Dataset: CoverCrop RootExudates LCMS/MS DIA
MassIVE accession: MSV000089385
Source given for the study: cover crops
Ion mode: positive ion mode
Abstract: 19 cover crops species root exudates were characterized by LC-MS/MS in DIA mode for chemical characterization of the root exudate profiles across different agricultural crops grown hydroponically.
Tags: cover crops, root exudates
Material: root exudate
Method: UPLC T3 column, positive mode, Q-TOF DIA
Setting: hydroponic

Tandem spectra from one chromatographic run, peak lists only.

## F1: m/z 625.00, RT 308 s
ProductMz, Int. %
112.112, 5
114.092, 3
123.081, 3
149.023, 6
207.066, 3
209.093, 2
227.107, 4
238.159, 3
254.118, 3
254.190, 3
268.205, 4
272.201, 3
275.126, 3
296.201, 10
314.211, 100
314.391, 4
315.215, 21
316.218, 2
337.162, 2
365.191, 3
428.230, 6
428.731, 2
450.293, 4
563.377, 21
564.380, 6
597.345, 17
598.349, 5
611.324, 4

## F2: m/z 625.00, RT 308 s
ProductMz, Int. %
112.112, 11
114.092, 7
123.081, 8
149.023, 13
207.066, 7
227.108, 8
254.118, 5
256.227, 5
272.202, 7
275.126, 10
296.201, 11
312.196, 6
314.212, 100
315.215, 21
337.164, 6
349.164, 5
365.192, 7
395.202, 5
409.217, 5
428.230, 22
428.732, 8
450.294, 18
563.378, 48
564.380, 14
597.345, 27
598.349, 7
611.324, 10
613.336, 6

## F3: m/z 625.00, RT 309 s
ProductMz, Int. %
112.113, 27
114.092, 17
123.081, 18
133.088, 13
149.024, 30
207.066, 15
211.108, 15
227.108, 16
275.127, 31
294.185, 24
312.196, 53
313.194, 14
314.212, 88
315.214, 19
337.162, 15
365.191, 19
405.246, 14
425.219, 13
428.230, 63
428.732, 23
450.294, 71
451.297, 16
563.378, 100
564.381, 29
597.346, 50
598.350, 13
611.325, 24
613.338, 15

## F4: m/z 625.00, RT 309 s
ProductMz, Int. %
112.112, 20
114.091, 13
123.081, 12
149.024, 15
207.065, 9
211.106, 12
262.158, 9
275.126, 25
294.185, 27
307.153, 10
312.196, 100
313.197, 23
314.210, 23
337.162, 10
365.193, 12
379.174, 9
394.275, 11
405.245, 10
428.231, 35
428.732, 13
450.294, 61
451.296, 13
563.378, 59
564.380, 17
597.345, 38
598.348, 10
611.324, 15
613.337, 9

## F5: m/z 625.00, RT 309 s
ProductMz, Int. %
112.112, 8
114.092, 6
123.080, 5
149.024, 5
206.097, 4
211.108, 4
262.159, 10
275.126, 11
277.141, 4
294.185, 12
295.188, 4
307.153, 4
312.196, 100
313.199, 22
314.208, 7
365.192, 8
379.174, 4
394.273, 6
405.245, 4
428.234, 10
450.294, 23
451.297, 5
463.232, 4
563.378, 27
564.380, 8
597.346, 22
598.349, 6
611.325, 6

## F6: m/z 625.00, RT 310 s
ProductMz, Int. %
91.054, 2
112.113, 4
114.092, 3
123.081, 2
149.024, 3
206.097, 4
225.084, 2
262.160, 10
263.162, 3
275.126, 5
277.142, 3
294.186, 5
312.196, 100
312.375, 3
313.199, 22
314.206, 4
365.193, 4
394.273, 4
400.212, 3
405.246, 2
428.239, 5
450.294, 7
463.232, 2
563.378, 12
564.380, 3
597.346, 15
598.350, 4
611.324, 3

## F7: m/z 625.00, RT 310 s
ProductMz, Int. %
112.113, 5
114.092, 3
123.081, 3
149.024, 2
191.073, 2
206.097, 6
211.105, 2
213.115, 2
225.087, 2
262.160, 16
263.163, 4
275.126, 4
277.142, 3
280.170, 3
294.185, 3
312.196, 100
313.200, 20
314.213, 4
365.193, 4
394.274, 6
400.213, 5
428.243, 5
450.294, 3
563.378, 9
564.381, 2
597.346, 20
598.349, 6
611.324, 4

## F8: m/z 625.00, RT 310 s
ProductMz, Int. %
112.112, 3
114.092, 2
123.081, 2
149.024, 1
191.072, 2
206.097, 5
213.116, 2
254.212, 3
262.160, 13
263.163, 3
275.126, 2
277.142, 2
279.161, 2
280.170, 2
294.186, 2
312.196, 100
313.200, 18
314.203, 2
365.191, 2
369.169, 2
394.274, 4
395.203, 2
400.213, 3
428.243, 2
563.378, 3
597.346, 13
598.350, 4
611.324, 3

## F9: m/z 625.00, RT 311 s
ProductMz, Int. %
112.112, 2
114.092, 2
123.080, 1
191.073, 1
197.096, 1
206.097, 4
211.107, 1
213.116, 1
225.090, 1
254.212, 4
262.160, 10
263.163, 2
277.142, 2
279.161, 2
280.170, 2
294.185, 2
295.188, 1
312.196, 100
313.199, 18
314.208, 2
365.193, 1
369.167, 2
384.217, 2
394.274, 2
400.213, 2
597.346, 8
598.350, 2
611.325, 2

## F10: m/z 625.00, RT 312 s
ProductMz, Int. %
91.055, 3
112.112, 4
114.092, 4
123.081, 2
149.024, 3
206.097, 4
211.107, 4
225.092, 2
254.212, 13
262.159, 11
263.163, 3
277.141, 5
279.162, 9
280.168, 3
294.185, 8
312.196, 100
312.375, 3
313.199, 22
314.205, 3
351.178, 2
365.193, 3
369.167, 7
384.217, 10
385.221, 3
475.232, 2
540.332, 2
597.346, 5
611.325, 3

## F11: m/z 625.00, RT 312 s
ProductMz, Int. %
91.055, 5
112.112, 8
114.092, 8
123.081, 5
128.063, 4
149.024, 5
189.091, 4
195.104, 4
206.097, 4
211.109, 6
226.159, 4
238.160, 4
254.212, 18
262.159, 12
265.158, 4
277.142, 8
279.162, 15
280.167, 4
294.186, 12
298.181, 10
312.196, 100
313.198, 21
340.229, 4
365.193, 5
369.167, 15
384.217, 19
385.219, 5
475.231, 5

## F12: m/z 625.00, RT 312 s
ProductMz, Int. %
91.054, 10
112.112, 17
114.092, 18
123.081, 11
128.063, 9
149.024, 10
189.090, 11
211.076, 13
211.111, 10
226.160, 12
254.212, 22
262.159, 12
265.156, 10
277.141, 13
279.162, 25
283.167, 9
294.185, 19
298.181, 35
307.151, 10
312.196, 100
313.197, 23
340.227, 13
351.176, 9
365.192, 13
369.168, 36
384.216, 29
475.232, 12
563.377, 17

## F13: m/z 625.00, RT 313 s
ProductMz, Int. %
112.113, 38
114.092, 47
123.081, 23
128.063, 21
189.091, 23
211.077, 37
226.159, 32
227.107, 22
238.160, 23
254.212, 23
265.156, 26
277.143, 28
279.161, 34
294.185, 25
298.181, 100
299.182, 26
307.152, 27
312.196, 95
313.195, 22
331.209, 24
340.228, 38
349.163, 22
365.193, 31
369.168, 75
384.217, 39
461.237, 24
475.232, 30
563.377, 69

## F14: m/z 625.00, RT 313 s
ProductMz, Int. %
91.054, 20
112.112, 36
114.092, 53
123.081, 23
128.063, 19
149.024, 21
211.076, 28
211.112, 19
226.159, 36
227.106, 23
238.159, 19
265.153, 22
277.143, 24
279.163, 19
298.181, 92
299.181, 19
307.153, 27
312.196, 41
331.208, 33
340.228, 35
349.163, 25
365.193, 32
369.168, 48
384.218, 22
461.236, 23
475.231, 34
563.378, 100
564.380, 31

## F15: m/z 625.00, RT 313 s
ProductMz, Int. %
91.054, 18
105.070, 19
112.112, 36
114.092, 45
123.081, 21
128.063, 18
149.024, 25
211.076, 19
211.111, 18
226.159, 31
227.107, 27
267.173, 16
277.144, 22
298.180, 57
307.151, 26
312.196, 19
331.208, 37
340.228, 21
349.161, 19
365.193, 28
369.168, 31
379.176, 18
409.219, 19
450.243, 31
475.232, 34
563.377, 100
564.380, 27
604.403, 17

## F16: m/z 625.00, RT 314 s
ProductMz, Int. %
91.055, 20
105.070, 18
112.112, 37
114.091, 43
115.055, 17
119.086, 19
123.081, 22
128.063, 18
149.024, 32
211.112, 20
226.159, 27
227.107, 25
251.129, 19
277.144, 20
298.181, 38
307.152, 28
331.209, 47
349.163, 20
365.192, 27
369.167, 25
379.173, 19
395.203, 17
450.243, 51
450.745, 20
475.232, 31
563.378, 100
564.380, 27
604.404, 19

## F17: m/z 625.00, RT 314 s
ProductMz, Int. %
91.054, 20
105.070, 16
112.112, 30
114.092, 36
115.055, 16
119.086, 15
123.081, 20
128.063, 15
149.023, 33
211.110, 17
226.159, 17
227.107, 22
251.126, 14
277.144, 16
298.182, 20
305.138, 15
307.151, 23
331.208, 37
349.164, 17
365.194, 19
369.168, 17
379.174, 17
450.243, 70
450.745, 27
475.232, 26
563.377, 100
564.380, 29
604.403, 19

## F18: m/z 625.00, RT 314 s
ProductMz, Int. %
91.054, 18
105.070, 15
112.112, 30
114.092, 30
119.086, 15
123.081, 16
128.063, 13
133.088, 16
149.024, 40
211.110, 16
226.158, 14
227.107, 16
251.127, 18
263.211, 15
277.145, 16
307.152, 19
331.209, 32
335.146, 14
349.161, 14
365.192, 15
381.189, 13
450.243, 93
450.744, 37
451.242, 17
475.232, 21
563.377, 100
564.381, 29
604.402, 18

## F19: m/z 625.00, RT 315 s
ProductMz, Int. %
91.054, 18
105.070, 18
112.112, 30
114.092, 30
115.055, 15
119.086, 16
123.080, 19
128.063, 15
133.087, 16
149.024, 56
211.111, 19
251.126, 22
263.212, 25
277.144, 16
279.095, 14
307.152, 21
331.209, 47
349.163, 13
379.174, 13
393.191, 14
449.266, 14
450.243, 97
450.746, 41
451.243, 18
475.233, 19
563.378, 100
564.380, 27
604.403, 17

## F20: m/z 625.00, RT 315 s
ProductMz, Int. %
91.054, 23
105.070, 19
112.112, 35
114.092, 37
115.055, 18
119.086, 18
123.081, 26
149.024, 67
182.146, 18
211.111, 24
251.127, 29
263.212, 37
277.142, 17
296.201, 100
297.204, 23
307.153, 27
331.209, 80
379.175, 18
409.285, 53
410.288, 17
412.283, 23
449.266, 17
450.244, 79
450.745, 32
451.241, 18
475.233, 19
563.377, 82
564.381, 24

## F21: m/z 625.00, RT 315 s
ProductMz, Int. %
91.055, 6
105.070, 5
112.112, 9
114.092, 9
119.086, 5
123.081, 6
139.087, 5
149.023, 14
182.144, 14
194.097, 6
211.112, 7
251.128, 8
263.127, 5
263.211, 10
277.145, 5
280.206, 10
296.201, 100
297.204, 23
307.151, 6
331.209, 26
364.264, 6
409.285, 46
410.287, 13
412.285, 19
413.288, 5
450.244, 10
475.232, 5
563.377, 10

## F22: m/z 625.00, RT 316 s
ProductMz, Int. %
112.112, 3
114.092, 3
123.081, 2
139.088, 4
149.024, 4
182.144, 12
191.073, 2
193.087, 2
194.097, 5
195.103, 2
211.111, 3
251.127, 3
263.212, 3
264.174, 3
280.206, 9
281.177, 3
285.185, 2
296.201, 100
297.204, 23
298.208, 2
308.221, 3
312.196, 3
331.209, 13
364.263, 6
409.285, 42
410.288, 12
412.284, 17
413.287, 5

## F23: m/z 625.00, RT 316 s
ProductMz, Int. %
112.112, 3
114.092, 3
139.088, 5
166.159, 2
182.143, 16
189.091, 2
191.074, 3
192.080, 3
193.088, 2
194.096, 5
195.104, 2
264.174, 3
280.206, 11
281.177, 3
285.185, 2
290.212, 2
296.201, 100
297.204, 23
298.207, 2
308.223, 4
312.196, 4
331.209, 10
364.263, 7
409.285, 52
410.288, 15
411.290, 2
412.284, 22
413.288, 6

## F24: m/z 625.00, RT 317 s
ProductMz, Int. %
112.112, 3
139.088, 7
166.159, 4
182.144, 21
189.091, 3
191.074, 3
192.081, 3
193.088, 3
194.096, 5
195.104, 3
211.112, 3
264.175, 3
269.154, 2
280.206, 14
281.193, 3
285.185, 4
290.212, 3
296.202, 100
297.204, 23
308.222, 6
312.197, 6
313.187, 3
331.210, 11
364.264, 9
409.285, 66
410.288, 18
412.285, 32
413.288, 9

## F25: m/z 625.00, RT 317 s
ProductMz, Int. %
112.112, 4
114.091, 3
139.088, 8
166.159, 8
182.144, 26
189.091, 6
191.073, 4
192.081, 3
194.097, 6
203.107, 4
211.113, 4
251.142, 5
269.154, 5
280.207, 17
285.185, 7
290.211, 4
296.201, 100
297.204, 21
308.223, 8
312.196, 11
313.186, 5
331.210, 17
364.264, 10
394.273, 4
409.285, 84
410.288, 23
412.285, 63
413.288, 18

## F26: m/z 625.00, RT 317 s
ProductMz, Int. %
112.113, 6
114.092, 5
139.088, 7
166.159, 12
182.144, 23
189.091, 9
203.107, 7
211.113, 6
229.123, 5
251.143, 7
263.127, 5
269.153, 8
280.206, 15
285.185, 11
296.201, 70
297.203, 15
308.222, 7
312.196, 18
313.187, 9
331.209, 28
332.213, 4
340.228, 6
364.264, 9
394.274, 5
409.285, 74
410.288, 20
412.284, 100
413.288, 27

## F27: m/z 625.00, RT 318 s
ProductMz, Int. %
112.112, 7
114.092, 7
166.160, 12
182.144, 14
189.091, 10
203.107, 7
211.113, 8
229.123, 5
251.142, 6
263.126, 7
269.153, 8
280.206, 9
285.185, 10
296.201, 36
297.203, 8
307.152, 6
312.196, 18
313.187, 9
330.171, 5
331.209, 42
332.212, 7
340.228, 16
364.263, 6
394.274, 5
409.285, 48
410.288, 13
412.285, 100
413.288, 27

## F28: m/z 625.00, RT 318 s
ProductMz, Int. %
112.113, 12
114.092, 12
123.081, 8
166.159, 12
182.144, 11
189.091, 10
203.106, 8
211.113, 14
238.159, 9
263.127, 14
269.153, 8
280.207, 7
285.184, 11
296.201, 24
307.152, 11
312.196, 19
313.182, 8
330.170, 22
331.209, 79
332.212, 13
340.228, 48
341.232, 13
365.192, 8
409.285, 37
410.288, 11
412.285, 100
413.288, 26
563.378, 17

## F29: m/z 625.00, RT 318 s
ProductMz, Int. %
91.054, 8
112.112, 15
114.092, 16
123.081, 9
211.112, 19
238.159, 11
263.126, 19
285.184, 7
294.186, 10
296.201, 12
307.152, 15
312.197, 13
321.167, 8
329.189, 8
330.170, 38
331.209, 100
332.213, 15
335.133, 10
340.228, 92
341.232, 25
365.194, 8
379.176, 8
409.285, 19
412.284, 57
413.288, 15
418.304, 12
563.378, 34
564.380, 10

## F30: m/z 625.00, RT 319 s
ProductMz, Int. %
91.055, 7
112.112, 12
114.092, 16
123.081, 7
211.112, 16
238.158, 9
263.126, 17
268.171, 6
294.186, 11
296.202, 6
299.164, 7
307.152, 14
311.200, 6
312.198, 7
319.152, 6
329.193, 7
330.171, 32
331.209, 79
332.213, 12
335.131, 9
340.227, 100
341.232, 26
409.283, 6
412.285, 19
418.305, 13
464.309, 7
563.378, 37
564.382, 10
